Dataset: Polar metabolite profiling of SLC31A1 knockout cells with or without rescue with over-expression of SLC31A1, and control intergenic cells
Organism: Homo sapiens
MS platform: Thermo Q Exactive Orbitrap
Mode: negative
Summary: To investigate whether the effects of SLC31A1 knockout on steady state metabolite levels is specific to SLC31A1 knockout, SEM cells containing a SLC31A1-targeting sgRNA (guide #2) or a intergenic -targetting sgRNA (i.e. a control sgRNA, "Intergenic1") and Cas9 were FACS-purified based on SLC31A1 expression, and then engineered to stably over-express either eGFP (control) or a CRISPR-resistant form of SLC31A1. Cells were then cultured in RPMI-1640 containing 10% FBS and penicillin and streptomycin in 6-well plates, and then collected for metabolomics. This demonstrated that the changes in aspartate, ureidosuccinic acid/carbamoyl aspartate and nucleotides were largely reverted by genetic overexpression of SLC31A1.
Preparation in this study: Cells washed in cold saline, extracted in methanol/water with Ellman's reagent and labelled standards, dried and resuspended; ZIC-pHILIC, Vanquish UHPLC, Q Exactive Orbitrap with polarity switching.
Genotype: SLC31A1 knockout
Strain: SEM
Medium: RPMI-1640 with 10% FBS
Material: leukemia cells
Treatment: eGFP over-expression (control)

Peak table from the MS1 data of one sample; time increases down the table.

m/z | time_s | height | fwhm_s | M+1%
366.989 | 220 | 8.4e5 | 13 | -
275.014 | 220 | 3.6e5 | 3 | -
430.928 | 222 | 3.9e6 | 31 | -
230.947 | 222 | 3.8e6 | 38 | -
308.960 | 222 | 1.8e6 | 7 | -
426.976 | 222 | 1.7e6 | 19 | -
127.976 | 222 | 1.6e6 | 19 | -
106.736 | 222 | 1.5e6 | 25 | -
426.890 | 222 | 1.2e6 | 15 | -
291.949 | 222 | 9.7e5 | 6 | -
125.036 | 222 | 8.6e5 | 10 | -
108.995 | 222 | 8.6e5 | 16 | -
293.953 | 222 | 7.3e5 | 17 | -
185.960 | 223 | 3.6e6 | 40 | -
339.961 | 223 | 3.3e6 | 30 | 15
106.996 | 223 | 3.0e6 | 11 | -
229.954 | 223 | 1.9e6 | 32 | -
187.960 | 223 | 1.8e6 | 16 | -
153.987 | 223 | 1.7e6 | 8 | -
87.045 | 223 | 1.4e6 | 29 | -
141.955 | 223 | 1.1e6 | 16 | -
245.982 | 223 | 9.7e5 | 7 | -
168.066 | 223 | 8.6e5 | 10 | -
335.947 | 223 | 7.1e5 | 6 | -
340.953 | 225 | 3.3e6 | 33 | -
123.009 | 225 | 2.8e6 | 30 | -
138.968 | 225 | 2.8e6 | 30 | -
114.968 | 225 | 1.9e6 | 27 | -
129.019 | 225 | 1.8e6 | 8 | -
372.957 | 225 | 9.8e5 | 6 | -
427.172 | 225 | 8.8e5 | 17 | -
275.013 | 225 | 5.4e5 | 8 | -
220.019 | 226 | 2.6e6 | 10 | -
170.958 | 226 | 1.8e6 | 27 | -
394.916 | 226 | 1.4e6 | 7 | -
226.009 | 226 | 1.1e6 | 3 | -
184.023 | 226 | 1.0e6 | 6 | -
257.963 | 228 | 2.7e6 | 6 | -
142.963 | 228 | 3.6e6 | 36 | -
123.015 | 228 | 1.1e6 | 8 | -
395.031 | 228 | 1.1e6 | 5 | -
261.989 | 228 | 8.9e5 | 8 | -
230.962 | 230 | 1.5e6 | 8 | -
258.008 | 230 | 1.1e6 | 5 | -
395.052 | 231 | 1.6e6 | 9 | -
262.983 | 231 | 1.4e6 | 3 | -
302.014 | 231 | 1.1e6 | 5 | -
417.950 | 233 | 1.0e6 | 14 | -
394.752 | 234 | 1.6e6 | 10 | -
154.995 | 234 | 3.6e6 | 17 | -
259.970 | 234 | 2.3e6 | 10 | -
256.974 | 234 | 2.1e6 | 11 | -
127.976 | 234 | 1.7e6 | 6 | -
293.954 | 234 | 1.1e6 | 6 | -
372.957 | 234 | 9.1e5 | 8 | -
117.019 | 236 | 3.6e6 | 10 | -
112.987 | 236 | 3.0e6 | 22 | -
212.984 | 236 | 2.2e6 | 6 | -
87.996 | 236 | 1.9e6 | 13 | -
618.955 | 236 | 1.9e6 | 17 | -
302.966 | 236 | 1.8e6 | 17 | -
82.996 | 237 | 4.0e6 | 43 | -
128.964 | 237 | 3.1e6 | 35 | -
139.023 | 237 | 1.4e6 | 6 | -
257.951 | 237 | 9.2e5 | 16 | -
307.004 | 239 | 3.3e6 | 8 | -
197.480 | 239 | 3.1e6 | 11 | -
343.966 | 239 | 1.2e6 | 8 | -
233.986 | 241 | 1.6e6 | 9 | -
310.977 | 241 | 1.5e6 | 10 | -
302.014 | 241 | 1.3e6 | 3 | -
286.972 | 242 | 3.2e5 | 6 | -
156.001 | 242 | 3.1e6 | 16 | -
262.983 | 242 | 2.3e6 | 10 | -
618.954 | 242 | 1.2e6 | 13 | -
275.013 | 242 | 8.8e5 | 6 | -
258.093 | 244 | 4.0e6 | 8 | -
154.003 | 244 | 3.9e6 | 13 | -
395.179 | 244 | 2.8e6 | 6 | -
228.008 | 244 | 2.0e6 | 6 | -
394.908 | 244 | 1.6e6 | 14 | -
87.996 | 245 | 3.0e6 | 8 | -
177.979 | 245 | 3.0e6 | 19 | -
111.994 | 247 | 3.6e6 | 22 | -
256.974 | 247 | 3.5e6 | 5 | -
174.002 | 247 | 3.0e6 | 14 | -
259.970 | 247 | 2.2e6 | 3 | -
243.990 | 247 | 1.6e6 | 5 | -
262.983 | 249 | 3.8e6 | 6 | -
258.004 | 249 | 3.0e6 | 13 | -
230.962 | 249 | 1.2e6 | 5 | -
87.996 | 250 | 4.0e6 | 8 | -
155.966 | 250 | 3.5e6 | 10 | -
156.996 | 250 | 2.8e6 | 10 | -
138.968 | 252 | 3.2e6 | 13 | -
795.936 | 252 | 3.0e6 | 6 | -
214.995 | 252 | 2.6e6 | 6 | -
395.015 | 253 | 1.4e6 | 14 | -
212.984 | 253 | 3.2e6 | 6 | -
243.985 | 253 | 2.8e6 | 3 | -
258.008 | 253 | 1.9e6 | 11 | -
395.052 | 253 | 1.8e6 | 5 | -
259.970 | 255 | 2.9e6 | 5 | -
200.013 | 255 | 2.7e6 | 8 | -
257.935 | 255 | 2.5e6 | 3 | -
394.877 | 255 | 2.0e6 | 3 | -
184.022 | 255 | 2.0e6 | 10 | -
275.014 | 255 | 1.9e6 | 6 | -
258.094 | 257 | 4.1e6 | 11 | -
394.915 | 257 | 2.5e6 | 5 | -
229.975 | 257 | 1.9e6 | 3 | -
303.984 | 257 | 1.8e6 | 5 | -
233.986 | 258 | 2.4e6 | 11 | -
258.024 | 258 | 1.8e6 | 8 | -
258.017 | 258 | 1.7e6 | 5 | -
307.000 | 259 | 2.5e6 | 8 | -
214.995 | 260 | 3.3e6 | 10 | -
394.908 | 260 | 2.3e6 | 5 | -
225.997 | 261 | 3.2e6 | 8 | -
112.987 | 261 | 2.6e6 | 11 | -
226.009 | 263 | 3.1e6 | 5 | -
261.989 | 263 | 1.3e6 | 6 | -
91.740 | 265 | 2.2e6 | 16 | -
202.987 | 266 | 3.4e6 | 17 | -
258.977 | 266 | 3.2e6 | 8 | -
309.993 | 266 | 1.8e6 | 5 | -
201.021 | 268 | 3.9e6 | 22 | -
200.013 | 268 | 2.8e6 | 6 | -
168.984 | 268 | 2.2e6 | 8 | -
258.008 | 268 | 2.1e6 | 6 | -
261.627 | 269 | 1.5e6 | 100 | -
198.002 | 269 | 2.9e6 | 8 | -
394.876 | 269 | 2.6e6 | 6 | -
416.947 | 269 | 1.6e6 | 8 | -
88.106 | 271 | 2.8e6 | 27 | -
335.017 | 271 | 1.9e6 | 6 | -
273.984 | 272 | 6.9e5 | 6 | -
123.986 | 272 | 2.8e6 | 6 | -
306.962 | 272 | 2.5e6 | 3 | -
257.959 | 274 | 4.1e6 | 11 | -
111.994 | 274 | 4.0e6 | 6 | -
214.987 | 274 | 3.9e6 | 14 | -
174.002 | 274 | 3.4e6 | 10 | -
396.934 | 274 | 2.2e6 | 10 | -
350.998 | 274 | 1.9e6 | 8 | -
258.089 | 276 | 3.0e6 | 15 | -
395.053 | 277 | 2.1e6 | 17 | -
258.027 | 277 | 2.0e6 | 5 | -
822.909 | 277 | 3.8e6 | 16 | -
78.906 | 277 | 2.2e6 | 6 | -
257.935 | 277 | 2.0e6 | 6 | -
259.963 | 277 | 1.7e6 | 8 | -
234.970 | 277 | 1.6e6 | 5 | -
395.023 | 279 | 3.0e6 | 11 | -
228.008 | 279 | 2.8e6 | 6 | -
394.900 | 279 | 2.5e6 | 5 | -
257.947 | 279 | 2.4e6 | 5 | -
395.941 | 280 | 3.2e6 | 7 | -
310.978 | 280 | 2.8e6 | 10 | -
394.764 | 280 | 2.5e6 | 16 | -
307.000 | 282 | 2.8e6 | 11 | -
230.994 | 282 | 3.6e6 | 40 | -
156.001 | 282 | 2.9e6 | 6 | -
395.046 | 282 | 2.1e6 | 6 | -
261.989 | 282 | 1.9e6 | 10 | -
139.985 | 284 | 4.0e6 | 29 | -
111.994 | 284 | 2.7e6 | 8 | -
273.984 | 284 | 2.1e6 | 6 | -
309.993 | 284 | 1.4e6 | 8 | -
197.480 | 285 | 3.4e6 | 13 | -
275.013 | 285 | 1.7e6 | 5 | -
395.015 | 286 | 2.7e6 | 25 | -
201.021 | 287 | 4.1e6 | 17 | -
198.002 | 287 | 3.7e6 | 6 | -
395.169 | 287 | 3.4e6 | 6 | -
396.933 | 288 | 1.5e6 | 10 | -
226.009 | 288 | 2.3e6 | 5 | -
243.990 | 288 | 1.7e6 | 6 | -
258.089 | 290 | 3.5e6 | 6 | -
181.992 | 290 | 2.6e6 | 6 | -
258.008 | 290 | 2.5e6 | 3 | -
261.635 | 291 | 1.9e6 | 103 | -
258.094 | 292 | 3.8e6 | 12 | -
257.955 | 292 | 3.6e6 | 5 | -
88.106 | 292 | 3.3e6 | 32 | -
395.030 | 293 | 2.9e6 | 6 | -
394.877 | 293 | 2.1e6 | 11 | -
258.014 | 293 | 1.8e6 | 13 | -
244.007 | 293 | 1.5e6 | 3 | -
307.000 | 294 | 2.4e6 | 6 | -
278.983 | 295 | 4.0e6 | 11 | -
261.989 | 295 | 2.4e6 | 5 | -
78.906 | 295 | 2.0e6 | 10 | -
243.990 | 295 | 1.9e6 | 5 | -
302.014 | 296 | 2.6e6 | 4 | -
394.908 | 296 | 2.5e6 | 8 | -
258.092 | 299 | 4.1e6 | 10 | -
257.868 | 299 | 3.8e6 | 5 | -
232.993 | 299 | 3.3e6 | 10 | -
124.987 | 299 | 2.7e6 | 10 | -
205.974 | 299 | 2.6e6 | 8 | -
416.947 | 299 | 1.8e6 | 19 | -
307.129 | 299 | 1.5e6 | 8 | -
278.999 | 299 | 1.3e6 | 8 | -
345.002 | 301 | 1.6e6 | 6 | -
214.987 | 303 | 3.9e6 | 10 | -
88.107 | 303 | 2.9e6 | 10 | -
395.030 | 303 | 2.4e6 | 12 | -
275.013 | 303 | 1.7e6 | 10 | -
111.994 | 304 | 3.3e6 | 13 | -
395.060 | 304 | 2.2e6 | 10 | -
244.008 | 304 | 1.5e6 | 3 | -
394.877 | 306 | 2.3e6 | 6 | -
257.935 | 306 | 2.0e6 | 13 | -
261.989 | 307 | 2.0e6 | 11 | -
395.023 | 307 | 3.7e6 | 13 | -
226.009 | 307 | 2.6e6 | 6 | -
309.993 | 307 | 2.1e6 | 8 | -
395.015 | 309 | 2.7e6 | 19 | -
395.941 | 309 | 3.2e6 | 6 | -
164.989 | 309 | 3.1e6 | 14 | -
302.014 | 309 | 1.6e6 | 10 | -
345.002 | 309 | 1.5e6 | 6 | -
348.012 | 310 | 2.4e6 | 14 | -
364.992 | 310 | 8.0e5 | 8 | -
164.017 | 311 | 3.7e6 | 13 | -
184.022 | 311 | 2.3e6 | 11 | -
307.004 | 312 | 4.1e6 | 6 | -
139.985 | 312 | 3.2e6 | 10 | -
257.872 | 314 | 4.0e6 | 29 | -
232.993 | 314 | 3.2e6 | 11 | -
88.107 | 314 | 3.0e6 | 14 | -
259.963 | 314 | 2.1e6 | 6 | -
243.990 | 314 | 2.0e6 | 10 | -
258.008 | 314 | 2.0e6 | 10 | -
394.893 | 314 | 2.0e6 | 5 | -
257.868 | 315 | 2.5e6 | 8 | -
257.874 | 315 | 1.5e6 | 6 | -
262.977 | 315 | 1.5e6 | 6 | -
394.877 | 317 | 3.2e6 | 10 | -
139.023 | 319 | 2.6e6 | 21 | -
305.978 | 319 | 2.1e6 | 19 | -
396.934 | 320 | 2.0e6 | 6 | -
138.988 | 322 | 4.0e6 | 16 | -
261.990 | 322 | 2.2e6 | 5 | -
243.990 | 322 | 1.9e6 | 8 | -
364.992 | 322 | 1.8e6 | 6 | -
88.105 | 323 | 3.9e6 | 44 | -
245.981 | 323 | 3.3e6 | 21 | -
228.008 | 323 | 2.2e6 | 11 | -
307.004 | 325 | 3.7e6 | 14 | -
277.989 | 325 | 2.0e6 | 13 | -
399.961 | 325 | 1.8e6 | 6 | -
201.021 | 328 | 3.4e6 | 10 | -
138.988 | 328 | 3.4e6 | 8 | -
88.107 | 328 | 3.1e6 | 22 | -
309.993 | 328 | 2.3e6 | 6 | -
307.009 | 328 | 2.1e6 | 10 | -
257.943 | 328 | 2.0e6 | 3 | -
78.906 | 328 | 2.0e6 | 13 | -
201.992 | 330 | 4.0e6 | 22 | -
345.001 | 330 | 2.4e6 | 8 | -
396.933 | 331 | 1.3e6 | 6 | -
263.991 | 331 | 8.0e5 | 11 | -
395.180 | 331 | 3.7e6 | 7 | -
212.984 | 331 | 3.4e6 | 6 | -
164.989 | 331 | 3.1e6 | 13 | -
139.985 | 331 | 2.8e6 | 13 | -
310.977 | 331 | 2.5e6 | 8 | -
395.015 | 331 | 2.4e6 | 11 | -
394.878 | 331 | 2.4e6 | 7 | -
243.985 | 331 | 2.0e6 | 4 | -
225.997 | 333 | 3.8e6 | 14 | -
259.970 | 333 | 2.9e6 | 11 | -
258.008 | 333 | 2.6e6 | 8 | -
395.023 | 333 | 1.9e6 | 5 | -
395.054 | 334 | 1.1e6 | 16 | -
395.170 | 334 | 3.0e6 | 7 | -
181.992 | 334 | 2.6e6 | 8 | -
156.001 | 334 | 2.3e6 | 14 | -
261.989 | 334 | 8.2e5 | 6 | -
335.016 | 336 | 3.3e6 | 17 | -
372.957 | 336 | 7.5e5 | 13 | -
167.005 | 336 | 3.0e6 | 14 | -
417.950 | 336 | 1.2e6 | 5 | -
343.966 | 336 | 1.0e6 | 3 | -
230.008 | 338 | 3.3e6 | 21 | -
307.000 | 338 | 1.0e6 | 5 | -
321.001 | 338 | 7.9e5 | 6 | -
196.040 | 339 | 2.9e6 | 17 | -
148.994 | 339 | 2.7e6 | 40 | -
108.004 | 339 | 1.7e6 | 6 | -
160.062 | 339 | 1.3e6 | 29 | -
247.011 | 339 | 1.2e6 | 19 | -
138.002 | 339 | 8.4e5 | 10 | -
200.010 | 339 | 8.0e5 | 8 | -
271.035 | 341 | 2.7e6 | 29 | -
168.984 | 341 | 1.8e6 | 32 | -
246.018 | 341 | 1.7e6 | 21 | -
171.027 | 341 | 1.5e6 | 19 | -
303.045 | 341 | 6.8e5 | 13 | -
761.966 | 342 | 3.0e6 | 51 | -
161.036 | 342 | 2.2e6 | 36 | -
320.007 | 342 | 1.1e6 | 5 | -
322.980 | 342 | 6.8e5 | 6 | -
291.008 | 342 | 6.0e5 | 4 | -
274.007 | 342 | 5.9e5 | 15 | -
293.176 | 344 | 1.7e6 | 170 | -
394.761 | 344 | 1.5e6 | 11 | -
311.169 | 344 | 1.3e6 | 4 | -
137.036 | 344 | 1.1e6 | 14 | -
394.885 | 344 | 8.6e5 | 5 | -
100.986 | 344 | 7.1e5 | 22 | -
229.011 | 344 | 6.4e5 | 5 | -
395.030 | 344 | 5.8e5 | 10 | -
292.965 | 344 | 5.2e5 | 22 | -
199.018 | 346 | 1.7e6 | 14 | -
153.990 | 346 | 1.3e6 | 10 | -
213.982 | 346 | 1.1e6 | 11 | -
172.958 | 346 | 9.3e5 | 8 | -
84.443 | 346 | 5.3e5 | 17 | -
283.264 | 346 | 4.3e5 | 17 | -
318.035 | 346 | 4.3e5 | 8 | -
255.233 | 347 | 1.9e6 | 23 | -
84.444 | 347 | 6.1e5 | 27 | -
395.157 | 347 | 4.5e5 | 5 | -
294.179 | 347 | 3.9e5 | 8 | -
80.965 | 349 | 2.5e6 | 24 | -
200.997 | 349 | 2.0e6 | 86 | -
136.040 | 349 | 1.5e6 | 25 | -
218.028 | 349 | 1.3e6 | 38 | -
366.986 | 349 | 9.4e5 | 10 | -
96.977 | 349 | 7.9e5 | 8 | -
156.996 | 349 | 6.4e5 | 6 | -
76.970 | 350 | 2.5e6 | 17 | -
95.980 | 350 | 1.3e6 | 16 | -
762.965 | 350 | 1.1e6 | 14 | -
472.943 | 350 | 4.6e5 | 13 | -
583.015 | 351 | 4.1e6 | 5 | -
394.756 | 351 | 1.2e6 | 6 | -
428.932 | 351 | 1.0e6 | 78 | -
277.943 | 351 | 9.4e5 | 12 | -
394.893 | 351 | 6.8e5 | 5 | -
586.983 | 351 | 6.1e5 | 11 | -
551.043 | 351 | 5.4e5 | 8 | -
410.960 | 351 | 4.5e5 | 13 | -
84.332 | 352 | 1.7e6 | 46 | -
780.948 | 352 | 9.9e5 | 38 | -
440.971 | 352 | 5.1e5 | 32 | -
87.996 | 352 | 4.6e5 | 11 | -
229.011 | 352 | 4.3e5 | 5 | -
271.045 | 352 | 3.9e5 | 11 | -
256.237 | 352 | 3.8e5 | 8 | -
277.989 | 353 | 5.4e5 | 10 | -
426.955 | 353 | 1.6e6 | 67 | -
237.124 | 353 | 1.2e6 | 3 | -
123.009 | 353 | 7.6e5 | 22 | -
395.023 | 353 | 7.0e5 | 6 | -
239.041 | 353 | 4.5e5 | 5 | -
225.034 | 353 | 3.3e5 | 7 | -
364.999 | 355 | 2.3e6 | 33 | -
166.054 | 355 | 1.5e6 | 27 | -
362.970 | 355 | 1.4e6 | 34 | -
274.998 | 355 | 1.3e6 | 35 | -
153.992 | 355 | 1.2e6 | 11 | -
322.980 | 355 | 6.4e5 | 21 | -
237.067 | 355 | 3.8e5 | 6 | -
245.030 | 357 | 1.7e6 | 25 | -
218.023 | 357 | 7.2e5 | 11 | -
137.036 | 357 | 7.2e5 | 16 | -
245.971 | 357 | 6.6e5 | 17 | -
395.045 | 357 | 4.9e5 | 16 | -
168.012 | 357 | 3.5e5 | 17 | -
169.008 | 358 | 6.2e5 | 25 | -
349.014 | 358 | 5.5e5 | 10 | -
297.883 | 358 | 5.1e5 | 14 | -
363.024 | 358 | 5.0e5 | 17 | -
394.878 | 358 | 4.8e5 | 11 | -
124.994 | 358 | 4.5e5 | 6 | -
122.007 | 358 | 4.3e5 | 10 | -
291.008 | 358 | 3.8e5 | 14 | -
87.996 | 358 | 3.6e5 | 13 | -
394.893 | 358 | 3.0e5 | 5 | -
172.958 | 360 | 1.1e6 | 10 | -
154.996 | 360 | 8.7e5 | 5 | -
366.971 | 360 | 8.2e5 | 36 | -
96.977 | 360 | 6.9e5 | 8 | -
139.023 | 360 | 5.3e5 | 22 | -
248.019 | 360 | 5.3e5 | 5 | -
584.018 | 360 | 5.1e5 | 5 | -
247.063 | 360 | 3.7e5 | 16 | -
338.957 | 360 | 3.6e5 | 6 | -
286.919 | 361 | 4.1e6 | 153 | -
187.022 | 361 | 1.8e6 | 41 | -
274.993 | 361 | 5.2e5 | 6 | -
362.963 | 361 | 5.0e5 | 5 | -
349.980 | 361 | 4.4e5 | 11 | -
211.018 | 361 | 4.4e5 | 8 | -
109.041 | 361 | 4.2e5 | 52 | -
458.902 | 362 | 2.9e6 | 70 | -
